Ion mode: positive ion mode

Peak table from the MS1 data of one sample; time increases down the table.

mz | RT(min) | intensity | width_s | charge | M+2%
514.520 | 16.30 | 1.0e1 | 4 | - | -
534.506 | 16.31 | 2.5e1 | 6 | - | -
217.102 | 16.31 | 1.7e1 | 6 | - | -
557.481 | 16.31 | 1.1e1 | 6 | - | -
129.992 | 16.31 | 5.8e0 | 5 | - | -
517.448 | 16.31 | 4.5e0 | 4 | - | -
554.561 | 16.32 | 4.0e1 | 14 | - | -
593.588 | 16.32 | 2.6e1 | 6 | - | -
141.989 | 16.32 | 1.9e1 | 7 | - | -
185.994 | 16.32 | 7.1e0 | 5 | - | -
552.544 | 16.33 | 3.2e1 | 3 | - | -
141.961 | 16.33 | 3.1e1 | 5 | - | -
520.487 | 16.33 | 1.9e1 | 4 | - | -
547.496 | 16.33 | 1.5e1 | 4 | - | -
533.471 | 16.33 | 1.5e1 | 4 | - | -
113.016 | 16.33 | 1.3e1 | 8 | - | -
124.085 | 16.33 | 1.1e1 | 3 | - | -
165.990 | 16.33 | 8.1e0 | 5 | - | -
716.186 | 16.33 | 7.1e0 | 8 | - | -
648.631 | 16.34 | 2.7e1 | 7 | - | -
579.567 | 16.34 | 2.7e1 | 8 | - | -
510.491 | 16.34 | 2.3e1 | 4 | - | -
553.543 | 16.34 | 1.9e1 | 5 | - | -
183.965 | 16.34 | 8.3e0 | 5 | - | -
618.585 | 16.35 | 3.3e1 | 6 | - | -
638.659 | 16.35 | 3.1e1 | 7 | - | -
562.539 | 16.35 | 2.7e1 | 4 | - | -
512.520 | 16.35 | 2.4e1 | 4 | - | -
704.705 | 16.35 | 1.8e1 | 9 | - | -
702.684 | 16.35 | 1.6e1 | 4 | - | -
100.014 | 16.35 | 1.2e1 | 5 | - | -
111.523 | 16.35 | 2.2e1 | 6 | - | -
101.507 | 16.35 | 1.4e1 | 9 | - | -
663.659 | 16.35 | 1.2e1 | 3 | - | -
756.708 | 16.35 | 7.3e0 | 4 | - | -
413.255 | 16.36 | 1.7e1 | 4 | - | -
110.020 | 16.36 | 1.3e1 | 5 | - | -
524.509 | 16.37 | 2.5e1 | 14 | - | -
603.567 | 16.37 | 2.4e1 | 2 | - | -
565.547 | 16.37 | 2.2e1 | 3 | - | -
700.661 | 16.37 | 1.8e1 | 4 | - | -
634.633 | 16.38 | 3.2e1 | 8 | - | -
182.194 | 16.38 | 2.6e1 | 4 | - | -
556.575 | 16.38 | 1.5e1 | 3 | - | -
702.580 | 16.38 | 9.5e0 | 3 | - | -
113.961 | 16.38 | 7.1e0 | 4 | - | -
763.443 | 16.38 | 5.1e0 | 3 | - | -
596.598 | 16.39 | 3.3e1 | 6 | - | -
531.379 | 16.39 | 1.5e1 | 3 | - | -
684.649 | 16.39 | 1.1e1 | 5 | - | -
648.640 | 16.40 | 3.3e1 | 9 | - | -
406.329 | 16.40 | 2.9e1 | 17 | - | -
538.538 | 16.40 | 2.8e1 | 6 | - | -
182.190 | 16.40 | 2.0e1 | 5 | - | -
564.539 | 16.41 | 3.6e1 | 4 | - | -
562.532 | 16.41 | 3.1e1 | 5 | - | -
568.583 | 16.41 | 2.9e1 | 7 | - | -
637.647 | 16.41 | 2.0e1 | 6 | - | -
149.024 | 16.41 | 8.6e0 | 4 | - | -
139.987 | 16.41 | 3.0e1 | 13 | - | -
703.685 | 16.41 | 1.1e1 | 3 | - | -
610.623 | 16.42 | 3.3e1 | 7 | - | -
552.543 | 16.42 | 3.3e1 | 5 | - | -
530.460 | 16.42 | 1.2e1 | 3 | - | -
595.577 | 16.43 | 2.1e1 | 4 | - | -
715.201 | 16.43 | 1.4e1 | 5 | - | -
149.934 | 16.43 | 1.3e1 | 4 | - | -
557.586 | 16.43 | 6.9e0 | 4 | - | -
622.629 | 16.44 | 3.4e1 | 3 | - | -
632.605 | 16.44 | 2.9e1 | 8 | - | -
603.561 | 16.44 | 2.0e1 | 3 | - | -
717.718 | 16.44 | 1.1e1 | 5 | - | -
503.438 | 16.44 | 8.1e0 | 3 | - | -
580.573 | 16.45 | 3.5e1 | 7 | - | -
676.677 | 16.45 | 2.0e1 | 9 | - | -
602.568 | 16.45 | 1.8e1 | 3 | - | -
927.244 | 16.45 | 1.5e1 | 9 | 1 | -
582.593 | 16.46 | 3.9e1 | 8 | - | -
576.549 | 16.46 | 2.8e1 | 6 | - | -
636.639 | 16.46 | 2.8e1 | 4 | - | -
591.551 | 16.46 | 2.8e1 | 3 | - | -
243.882 | 16.46 | 2.7e1 | 5 | - | -
526.534 | 16.46 | 2.3e1 | 3 | - | -
170.099 | 16.46 | 1.7e1 | 6 | - | -
507.475 | 16.46 | 6.1e0 | 3 | - | -
103.959 | 16.46 | 2.6e1 | 22 | - | -
436.359 | 16.46 | 7.1e0 | 7 | - | -
644.606 | 16.47 | 2.3e1 | 5 | - | -
577.557 | 16.47 | 1.8e1 | 4 | - | -
665.656 | 16.47 | 1.6e1 | 6 | - | -
498.489 | 16.47 | 1.1e1 | 3 | - | -
614.182 | 16.47 | 1.0e1 | 3 | - | -
466.421 | 16.47 | 8.1e0 | 4 | - | -
142.996 | 16.47 | 8.1e0 | 8 | - | -
110.021 | 16.47 | 7.1e0 | 6 | - | -
101.510 | 16.47 | 7.1e0 | 6 | - | -
591.560 | 16.48 | 2.5e1 | 7 | - | -
593.573 | 16.48 | 2.5e1 | 4 | - | -
553.555 | 16.48 | 2.1e1 | 3 | - | -
705.545 | 16.48 | 1.5e1 | 5 | - | -
